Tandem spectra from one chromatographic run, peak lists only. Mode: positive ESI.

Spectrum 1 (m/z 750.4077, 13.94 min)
• (148.122 7)
• (200.022 7)
• (215.996 7)
• (219.088 16)
• (298.040 8)
• (331.143 9)
• (392.085 7)
• (505.214 7)
• (625.452 9)
• (653.162 8)
• (665.268 8)
• (693.342 19)
• (694.352 8)
• (709.238 9)
• (709.383 100)
• (710.383 38)
• (711.376 61)
• (712.391 36)

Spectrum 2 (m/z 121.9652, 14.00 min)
• (98.948 7)
• (121.966 100)

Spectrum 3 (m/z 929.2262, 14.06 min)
• (223.059 5)
• (225.043 7)
• (226.041 6)
• (266.998 4)
• (281.055 5)
• (285.009 14)
• (299.060 9)
• (355.069 15)
• (357.064 6)
• (371.094 12)
• (371.867 4)
• (372.099 6)
• (373.101 10)
• (375.104 4)
• (430.090 6)
• (445.125 7)
• (447.113 5)
• (929.223 100)

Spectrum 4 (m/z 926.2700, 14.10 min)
• (223.067 20)
• (225.041 41)
• (245.937 23)
• (281.054 26)
• (299.057 46)
• (355.068 64)
• (356.068 39)
• (359.026 49)
• (371.097 47)
• (371.128 28)
• (372.106 30)
• (429.089 26)
• (445.127 27)
• (446.118 20)
• (565.952 26)
• (922.006 100)
• (923.000 33)
• (924.011 20)

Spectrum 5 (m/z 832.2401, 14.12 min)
• (147.066 16)
• (225.047 28)
• (239.096 22)
• (281.048 16)
• (283.037 17)
• (285.006 20)
• (286.015 16)
• (299.056 88)
• (300.057 17)
• (301.059 45)
• (355.067 100)
• (356.072 20)
• (359.034 20)
• (373.079 16)
• (415.035 36)
• (429.092 18)
• (503.108 17)
• (832.245 24)

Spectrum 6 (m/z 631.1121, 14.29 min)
• (239.095 8)
• (240.096 5)
• (243.069 5)
• (260.958 6)
• (298.056 4)
• (314.955 5)
• (323.146 5)
• (367.191 5)
• (368.948 8)
• (406.074 6)
• (436.056 5)
• (469.812 7)
• (490.060 10)
• (560.518 7)
• (564.963 6)
• (616.140 6)
• (629.424 5)
• (631.115 100)

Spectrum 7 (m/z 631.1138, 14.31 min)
• (90.977 3)
• (158.947 3)
• (217.945 3)
• (239.097 5)
• (257.232 3)
• (270.092 4)
• (295.890 3)
• (355.066 5)
• (356.255 4)
• (357.066 3)
• (373.071 3)
• (421.862 3)
• (424.892 4)
• (445.055 3)
• (559.511 6)
• (560.521 3)
• (615.121 3)
• (631.113 100)

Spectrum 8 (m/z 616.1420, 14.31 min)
• (167.054 22)
• (239.094 29)
• (241.091 45)
• (242.094 23)
• (285.016 23)
• (286.009 35)
• (287.008 35)
• (299.057 23)
• (300.064 46)
• (301.059 41)
• (355.068 32)
• (356.070 61)
• (357.068 100)
• (358.069 74)
• (359.067 34)
• (613.181 84)
• (614.181 57)
• (616.139 78)

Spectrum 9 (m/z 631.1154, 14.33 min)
• (80.947 3)
• (171.032 3)
• (215.990 4)
• (221.081 3)
• (221.115 3)
• (285.003 6)
• (355.072 11)
• (356.067 10)
• (356.102 4)
• (417.013 4)
• (418.999 6)
• (574.519 5)
• (582.889 3)
• (587.028 3)
• (610.188 4)
• (611.189 4)
• (628.219 3)
• (631.112 100)

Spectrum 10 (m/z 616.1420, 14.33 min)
• (167.054 21)
• (239.095 29)
• (240.093 21)
• (241.094 40)
• (286.009 23)
• (287.008 25)
• (299.056 22)
• (300.060 22)
• (301.059 45)
• (302.062 19)
• (355.070 22)
• (356.075 53)
• (357.068 100)
• (358.069 56)
• (359.074 18)
• (613.186 60)
• (614.182 36)
• (616.141 85)

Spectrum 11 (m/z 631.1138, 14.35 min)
• (87.976 2)
• (155.071 1)
• (251.161 1)
• (263.959 1)
• (317.868 1)
• (355.059 2)
• (403.217 1)
• (452.973 2)
• (461.865 2)
• (560.506 2)
• (610.185 19)
• (611.194 8)
• (612.183 8)
• (613.153 1)
• (613.199 2)
• (614.191 2)
• (615.199 2)
• (631.115 100)

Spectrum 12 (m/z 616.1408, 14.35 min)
• (151.042 23)
• (167.053 28)
• (239.092 27)
• (240.097 29)
• (241.093 37)
• (285.011 22)
• (287.007 26)
• (299.064 25)
• (301.059 36)
• (355.070 32)
• (356.065 44)
• (357.068 74)
• (358.071 83)
• (359.066 46)
• (405.964 20)
• (613.183 100)
• (614.180 44)
• (616.145 47)

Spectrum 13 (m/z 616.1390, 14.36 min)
• (239.093 21)
• (240.094 20)
• (241.095 16)
• (287.007 19)
• (299.062 15)
• (301.060 20)
• (355.072 23)
• (356.069 42)
• (357.067 88)
• (358.067 38)
• (418.033 14)
• (421.991 14)
• (610.187 36)
• (611.183 24)
• (612.186 41)
• (613.184 100)
• (614.183 44)
• (616.144 43)

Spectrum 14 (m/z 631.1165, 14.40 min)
• (115.074 9)
• (161.009 9)
• (173.989 8)
• (196.962 7)
• (220.951 8)
• (273.882 8)
• (294.955 6)
• (295.892 11)
• (317.869 17)
• (325.169 8)
• (405.882 7)
• (428.930 8)
• (484.987 6)
• (499.997 8)
• (536.911 9)
• (547.971 6)
• (587.229 7)
• (631.114 100)

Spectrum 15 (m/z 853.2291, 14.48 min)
• (195.971 38)
• (225.041 10)
• (285.019 19)
• (317.885 12)
• (342.035 13)
• (373.101 20)
• (408.933 17)
• (455.912 11)
• (507.887 14)
• (547.809 14)
• (558.843 11)
• (694.821 11)
• (745.913 10)
• (766.722 11)
• (785.464 18)
• (809.639 12)
• (851.564 10)
• (853.229 100)

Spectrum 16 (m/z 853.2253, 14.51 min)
• (167.052 4)
• (226.043 4)
• (226.947 5)
• (235.959 4)
• (286.002 5)
• (295.897 4)
• (299.063 6)
• (362.138 5)
• (371.102 10)
• (424.903 5)
• (447.840 4)
• (448.944 7)
• (512.855 5)
• (551.815 4)
• (563.915 5)
• (762.785 4)
• (785.488 5)
• (853.229 100)

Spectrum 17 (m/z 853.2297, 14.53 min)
• (158.966 3)
• (161.081 2)
• (170.978 4)
• (280.980 2)
• (371.094 3)
• (372.101 5)
• (373.096 3)
• (430.076 2)
• (447.106 3)
• (546.943 2)
• (593.883 3)
• (671.793 3)
• (760.845 2)
• (785.490 2)
• (808.003 3)
• (825.183 2)
• (851.556 3)
• (853.232 100)

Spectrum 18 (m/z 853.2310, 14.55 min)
• (208.982 3)
• (220.946 3)
• (226.951 3)
• (285.052 3)
• (294.901 3)
• (299.061 8)
• (300.067 3)
• (355.061 3)
• (359.037 3)
• (372.099 3)
• (408.935 3)
• (431.095 3)
• (445.121 5)
• (446.123 3)
• (548.820 3)
• (808.005 4)
• (840.381 3)
• (853.229 100)

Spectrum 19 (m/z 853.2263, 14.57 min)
• (158.958 9)
• (195.967 16)
• (207.032 9)
• (210.008 10)
• (217.951 13)
• (226.049 10)
• (361.007 8)
• (368.945 13)
• (373.106 8)
• (390.930 10)
• (421.911 20)
• (445.121 12)
• (484.855 8)
• (611.853 8)
• (783.456 9)
• (807.919 10)
• (838.886 8)
• (853.229 100)

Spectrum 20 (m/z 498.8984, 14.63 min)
• (90.976 14)
• (133.081 9)
• (226.950 100)
• (227.952 15)
• (258.908 6)
• (294.941 5)
• (350.786 7)
• (386.925 6)
• (413.932 7)
• (437.171 7)
• (497.129 10)

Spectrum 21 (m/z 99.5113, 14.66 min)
• (78.999 5)
• (79.995 3)
• (88.002 44)
• (89.003 14)
• (97.008 100)
• (98.006 21)

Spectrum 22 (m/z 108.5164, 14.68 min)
• (85.004 17)
• (90.000 11)
• (97.010 52)
• (98.012 100)
• (98.029 17)
• (98.950 13)
• (105.015 13)
• (106.012 38)

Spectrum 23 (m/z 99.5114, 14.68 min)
• (78.998 12)
• (88.003 34)
• (89.002 13)
• (93.957 4)
• (97.009 100)
• (98.006 21)

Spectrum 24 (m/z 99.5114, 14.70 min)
• (79.001 8)
• (87.003 5)
• (88.003 28)
• (88.029 6)
• (89.002 11)
• (92.054 5)
• (97.008 100)
• (97.028 5)
• (98.006 20)

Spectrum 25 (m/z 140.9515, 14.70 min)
• (88.951 9)
• (90.947 9)
• (96.972 6)
• (98.895 9)
• (98.973 10)
• (102.946 10)
• (108.957 9)
• (116.971 9)
• (117.935 18)
• (117.965 9)
• (118.966 6)
• (119.948 8)
• (130.957 11)
• (140.949 100)

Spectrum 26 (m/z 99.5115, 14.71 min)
• (78.998 6)
• (82.998 4)
• (86.929 7)
• (87.001 30)
• (87.102 5)
• (88.004 40)
• (88.116 5)
• (89.000 4)
• (90.955 8)
• (96.009 34)
• (97.009 100)
• (98.007 34)

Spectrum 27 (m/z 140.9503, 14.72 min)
• (90.948 11)
• (96.979 4)
• (97.026 8)
• (98.975 13)
• (99.137 5)
• (99.944 8)
• (102.946 4)
• (105.034 4)
• (108.966 4)
• (113.964 3)
• (116.982 16)
• (118.947 3)
• (118.966 6)
• (120.955 4)
• (127.940 5)
• (131.978 3)
• (140.950 100)

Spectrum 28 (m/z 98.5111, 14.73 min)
• (77.998 8)
• (87.003 100)
• (88.003 6)
• (88.025 3)
• (96.008 83)
• (97.008 26)

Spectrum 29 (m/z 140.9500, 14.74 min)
• (85.942 2)
• (89.935 4)
• (90.948 6)
• (98.974 6)
• (100.933 4)
• (113.963 12)
• (116.983 5)
• (117.947 4)
• (118.938 7)
• (119.944 3)
• (126.972 4)
• (128.932 7)
• (128.963 9)
• (131.974 7)
• (132.943 6)
• (133.950 4)
• (140.949 100)

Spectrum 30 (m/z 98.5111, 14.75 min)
• (77.998 4)
• (87.003 100)
• (88.004 10)
• (90.948 6)
• (95.011 6)
• (96.008 72)
• (97.008 26)

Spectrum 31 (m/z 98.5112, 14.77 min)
• (77.997 6)
• (87.003 100)
• (88.003 14)
• (88.024 4)
• (96.009 65)
• (97.009 23)

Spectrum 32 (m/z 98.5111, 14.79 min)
• (77.998 6)
• (87.003 100)
• (88.005 7)
• (95.009 4)
• (96.009 50)
• (97.009 21)

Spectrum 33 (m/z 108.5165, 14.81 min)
• (77.999 22)
• (79.939 8)
• (82.996 7)
• (86.007 23)
• (87.003 100)
• (88.020 12)
• (95.015 9)
• (96.009 96)
• (97.955 9)
• (99.857 4)
• (99.946 9)
• (100.077 4)
• (106.031 11)
• (107.013 6)

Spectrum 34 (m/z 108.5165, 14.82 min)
• (77.009 3)
• (77.998 15)
• (81.929 6)
• (82.994 5)
• (86.005 8)
• (87.003 100)
• (88.025 7)
• (95.012 5)
• (96.009 95)
• (97.008 5)
• (97.027 23)
• (99.948 11)
• (101.017 5)
• (104.018 3)
• (105.012 14)
• (106.033 31)

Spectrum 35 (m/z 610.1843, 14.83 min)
• (149.044 33)
• (167.054 18)
• (221.080 16)
• (239.093 37)
• (267.019 17)
• (285.007 24)
• (286.008 13)
• (299.056 55)
• (301.058 13)
• (344.975 16)
• (355.072 100)
• (357.069 21)
• (416.989 13)
• (418.999 30)
• (419.223 13)
• (444.767 13)
• (548.142 12)
• (610.191 14)

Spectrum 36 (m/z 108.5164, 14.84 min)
• (78.004 5)
• (82.995 5)
• (86.005 9)
• (87.003 100)
• (89.931 3)
• (95.006 4)
• (96.008 54)
• (97.031 19)
• (98.020 4)
• (99.011 6)
• (99.946 3)
• (105.011 8)
• (106.031 23)

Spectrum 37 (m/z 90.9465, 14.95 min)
• (77.999 16)
• (81.938 6)
• (86.004 8)
• (87.003 100)
• (88.003 29)
• (90.946 42)

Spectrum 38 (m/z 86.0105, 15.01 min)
• (77.998 100)
• (81.997 41)
• (86.009 76)

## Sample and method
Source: Citrus sinensis
Mass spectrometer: maXis 4G
This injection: strain: Valencia orange; extract: ethanol; material: leaf
Data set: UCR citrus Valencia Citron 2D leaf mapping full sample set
